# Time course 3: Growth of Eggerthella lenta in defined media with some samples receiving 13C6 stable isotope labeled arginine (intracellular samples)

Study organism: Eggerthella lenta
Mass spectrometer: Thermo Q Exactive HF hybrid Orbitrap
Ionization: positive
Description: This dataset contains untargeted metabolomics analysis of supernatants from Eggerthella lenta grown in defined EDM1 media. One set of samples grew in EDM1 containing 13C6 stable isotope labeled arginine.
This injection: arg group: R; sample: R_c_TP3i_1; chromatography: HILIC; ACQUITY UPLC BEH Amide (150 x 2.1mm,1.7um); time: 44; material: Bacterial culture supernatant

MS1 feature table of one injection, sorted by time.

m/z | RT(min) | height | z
117.1104 | 2.80 | 4.2e4 | -
144.9759 | 2.81 | 9.3e4 | -
196.1836 | 2.81 | 8.8e4 | -
141.9910 | 2.81 | 5.2e4 | -
97.9651 | 2.81 | 4.6e4 | -
182.9421 | 2.81 | 3.9e4 | -
432.8224 | 2.81 | 3.7e4 | -
214.0647 | 2.82 | 1.9e5 | -
214.1258 | 2.82 | 7.6e4 | -
141.9281 | 2.82 | 7.5e4 | -
196.1197 | 2.82 | 7.0e4 | -
141.9701 | 2.82 | 6.5e4 | -
183.0015 | 2.82 | 6.1e4 | -
117.0741 | 2.82 | 4.9e4 | -
145.1701 | 2.82 | 4.9e4 | -
213.9749 | 2.82 | 4.3e4 | -
99.9689 | 2.82 | 4.0e4 | -
218.0911 | 2.82 | 3.9e4 | -
219.0480 | 2.82 | 3.9e4 | -
184.1336 | 2.82 | 3.9e4 | -
99.0137 | 2.82 | 3.8e4 | -
184.5398 | 2.82 | 3.7e4 | -
299.3060 | 2.83 | 2.1e5 | 1
214.0568 | 2.83 | 8.8e4 | -
244.8670 | 2.83 | 5.0e4 | -
130.0501 | 2.85 | 5.5e4 | -
197.1681 | 2.86 | 8.7e4 | -
144.9767 | 2.86 | 6.4e4 | -
146.1176 | 2.86 | 6.4e4 | -
230.2477 | 2.86 | 5.9e4 | -
161.9735 | 2.86 | 3.9e4 | -
159.1211 | 2.87 | 1.9e5 | -
99.0132 | 2.87 | 4.4e4 | -
197.9800 | 2.87 | 3.9e4 | -
198.1768 | 2.87 | 2.7e5 | -
182.9768 | 2.87 | 1.8e5 | -
288.2535 | 2.87 | 5.8e4 | -
435.8198 | 2.87 | 5.8e4 | -
141.9998 | 2.87 | 5.5e4 | -
214.1327 | 2.87 | 5.0e4 | -
